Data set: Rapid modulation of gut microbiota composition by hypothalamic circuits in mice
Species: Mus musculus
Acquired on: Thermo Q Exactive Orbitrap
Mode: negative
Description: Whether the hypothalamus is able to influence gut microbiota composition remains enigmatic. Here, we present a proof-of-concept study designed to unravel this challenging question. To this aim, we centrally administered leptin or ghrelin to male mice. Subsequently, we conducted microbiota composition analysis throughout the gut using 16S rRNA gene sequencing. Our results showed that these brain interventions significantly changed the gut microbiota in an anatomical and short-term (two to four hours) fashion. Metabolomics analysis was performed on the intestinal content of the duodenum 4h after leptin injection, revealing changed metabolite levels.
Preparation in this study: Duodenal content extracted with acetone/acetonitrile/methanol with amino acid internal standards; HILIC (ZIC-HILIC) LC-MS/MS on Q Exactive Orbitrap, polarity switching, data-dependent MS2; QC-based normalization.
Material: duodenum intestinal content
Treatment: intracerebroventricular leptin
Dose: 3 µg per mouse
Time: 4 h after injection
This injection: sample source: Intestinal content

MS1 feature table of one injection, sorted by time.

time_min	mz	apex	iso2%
12.71	304.2363	4.5e4	-
12.71	156.0063	4.2e4	-
12.71	136.0528	4.1e4	-
12.71	116.9085	3.9e4	-
12.71	135.0519	3.4e4	-
12.71	215.1404	3.0e4	-
12.71	98.0256	3.0e4	-
12.71	293.2123	2.1e4	-
12.76	451.2673	4.1e5	-
12.76	246.1095	3.6e5	-
12.76	149.0481	1.2e5	-
12.76	133.0205	1.2e5	-
12.76	88.0045	6.4e4	-
12.76	78.9570	4.1e4	-
12.76	132.0679	3.4e4	-
12.76	188.9337	2.7e4	-
12.82	312.1088	4.3e5	-
12.82	232.0941	4.2e5	-
12.82	91.0273	3.8e5	-
12.82	274.1041	2.5e5	-
12.82	276.1199	1.3e5	-
12.82	119.0362	1.1e5	-
12.82	297.2436	4.0e4	-
12.82	311.2228	3.9e4	-
12.87	179.0571	5.3e5	-
12.87	243.0180	3.9e5	-
12.87	135.0197	2.1e5	-
12.87	133.0109	1.5e5	-
12.87	78.9594	1.1e5	-
12.87	88.9886	7.8e4	-
12.87	267.9526	6.3e4	-
12.87	207.0153	4.5e4	-
12.87	245.9472	3.0e4	-
12.93	159.9664	5.7e5	-
12.93	216.9289	3.8e5	-
12.93	175.0733	3.6e5	-
12.93	174.9478	2.0e5	-
12.93	336.5954	1.8e5	-
12.93	176.9370	1.7e5	-
12.93	314.9056	1.5e5	-
12.93	133.0103	1.4e5	-
12.93	229.9376	1.3e5	-
12.93	292.9234	1.2e5	-
12.93	295.6091	9.1e4	-
12.93	336.8876	9.1e4	-
12.93	191.0206	7.5e4	-
12.93	124.9853	7.3e4	-
12.93	132.9476	7.1e4	-
12.93	230.0072	6.8e4	-
12.93	260.0886	6.5e4	-
12.93	233.9304	6.4e4	-
12.93	198.9185	6.1e4	-
12.93	281.2484	3.2e4	-
12.98	205.0835	6.6e5	-
12.98	132.8691	4.9e5	-
12.98	115.0050	4.6e5	-
12.98	216.0995	3.2e5	-
12.98	136.8644	1.7e5	-
12.98	301.1306	1.5e5	-
12.98	284.9157	9.7e4	-
12.98	196.8950	3.8e4	-
12.98	251.9892	3.4e4	-
12.98	514.2831	3.2e4	-
12.98	172.0627	2.6e4	-
13.03	131.0475	5.6e5	-
13.03	86.0001	3.0e5	-
13.03	71.0139	2.2e5	-
13.03	187.9426	1.9e5	-
13.03	189.0524	1.8e5	-
13.03	133.0207	1.4e5	-
13.03	259.0223	1.2e5	-
13.03	169.0516	1.1e5	-
13.03	444.0326	6.3e4	-
13.03	249.9423	6.3e4	-
13.03	96.0100	5.8e4	-
13.03	238.0206	4.5e4	-
13.03	213.1249	4.1e4	-
13.09	164.9581	7.0e5	-
13.09	233.0782	4.2e5	-
13.09	90.9812	3.7e5	-
13.09	175.0258	3.7e5	-
13.09	134.8664	2.9e5	-
13.09	248.9221	2.8e5	-
13.09	232.9446	1.9e5	-
13.09	181.9482	1.8e5	-
13.09	254.0154	1.3e5	-
13.09	327.2332	1.1e5	-
13.09	116.9299	1.0e5	-
13.09	437.2520	9.5e4	-
13.09	157.9773	8.3e4	-
13.09	413.1791	8.2e4	-
13.09	333.1418	8.1e4	-
13.09	255.0295	7.1e4	-
13.09	91.0197	6.2e4	-
13.09	180.9319	5.0e4	-
13.09	173.0102	4.8e4	-
13.09	107.9951	4.5e4	-
13.09	62.9853	3.6e4	-
13.09	283.2641	2.7e4	-
13.14	232.9316	1.9e5	-
13.14	154.9294	1.2e5	-
13.14	248.9604	6.1e4	-
13.14	317.1470	5.1e4	-
13.14	217.0082	3.9e4	-
13.14	158.0470	2.5e4	-
13.19	91.0272	3.7e5	-
13.19	133.0222	1.3e5	-
13.19	268.0785	1.0e5	-
13.19	159.9731	7.9e4	-
13.19	183.0005	5.2e4	-
13.19	178.9782	5.1e4	-
13.19	254.9264	4.4e4	-
13.19	236.0052	4.4e4	-
13.19	186.9347	3.9e4	-
13.19	258.9156	3.5e4	-
13.19	352.9034	3.0e4	-
13.19	166.0157	2.4e4	-
13.25	68.9958	3.5e5	-
13.25	246.1096	2.4e5	-
13.25	202.0842	2.0e5	-
13.25	129.9770	1.9e5	-
13.25	83.0256	1.4e5	-
13.25	321.0876	1.1e5	-
13.25	217.9924	1.0e5	-
13.25	189.9325	8.0e4	-
13.25	371.2663	6.5e4	-
13.25	103.0048	6.3e4	-
13.25	160.8430	5.7e4	-
13.25	388.0491	4.8e4	-
13.25	118.9054	4.3e4	-
13.25	249.9351	4.1e4	-
13.30	267.1460	6.2e5	-
13.30	399.2753	2.5e5	-
13.30	133.0206	1.0e5	-
13.30	229.0051	9.4e4	-
13.30	130.9586	8.4e4	-
13.30	203.9373	7.0e4	-
13.30	115.0161	3.9e4	-
13.30	210.9324	3.1e4	-
13.30	297.1134	2.8e4	-
13.36	538.2984	2.7e5	-
13.41	362.0507	1.3e5	-
13.41	296.9815	1.1e5	-
13.41	78.9573	7.0e4	-
13.41	310.9320	6.0e4	-
13.41	129.0321	3.1e4	-
13.41	146.9245	2.6e4	-
13.41	289.0327	2.6e4	-
13.46	273.0201	4.6e5	-
13.46	370.0887	3.6e5	-
13.46	292.0720	3.1e5	-
13.46	319.0911	3.0e5	-
13.46	75.5269	2.3e5	-
13.46	354.0728	2.3e5	-
13.46	333.0595	1.4e5	-
13.46	627.1929	1.1e5	-
13.46	294.0697	9.8e4	-
13.46	255.0098	6.5e4	-
13.46	325.2388	5.7e4	-
13.46	259.0046	5.6e4	-
13.46	295.2278	4.7e4	-
13.46	312.9291	3.5e4	-
13.46	271.2277	3.4e4	-
13.46	165.0568	3.4e4	-
13.46	334.1258	2.9e4	-
13.46	137.0467	2.8e4	-
13.52	386.0333	5.5e5	-
13.52	317.0102	1.3e5	-
13.52	192.0676	5.1e4	-
13.57	241.0121	3.3e5	-
13.57	74.0249	1.3e5	-
13.57	327.0947	3.0e4	-
13.62	290.0992	2.0e5	-
13.62	262.1042	1.4e5	-
13.62	138.9861	7.5e4	-
13.62	152.9970	4.5e4	-
13.62	165.0760	4.2e4	-
13.62	160.0447	2.7e4	-
13.68	606.0741	6.7e5	-
13.68	68.9958	4.0e5	-
13.68	187.9426	1.9e5	-
13.68	628.0587	9.4e4	-
13.68	92.0107	8.5e4	-
13.68	229.9374	7.5e4	-
13.68	249.9422	4.9e4	-
13.73	175.0257	3.0e5	-
13.73	248.9219	2.3e5	-
13.73	182.9976	1.2e5	-
13.73	91.0158	1.2e5	-
13.73	159.9663	8.3e4	-
13.73	319.1261	8.2e4	-
13.73	454.3038	6.2e4	-
13.73	346.1373	5.6e4	-
13.73	233.9304	5.1e4	-
13.73	267.9525	4.8e4	-
13.73	194.9472	3.5e4	-
13.73	124.9852	3.3e4	-
13.73	227.0777	2.8e4	-
13.78	132.8691	3.9e5	-
13.78	140.0131	3.5e5	-
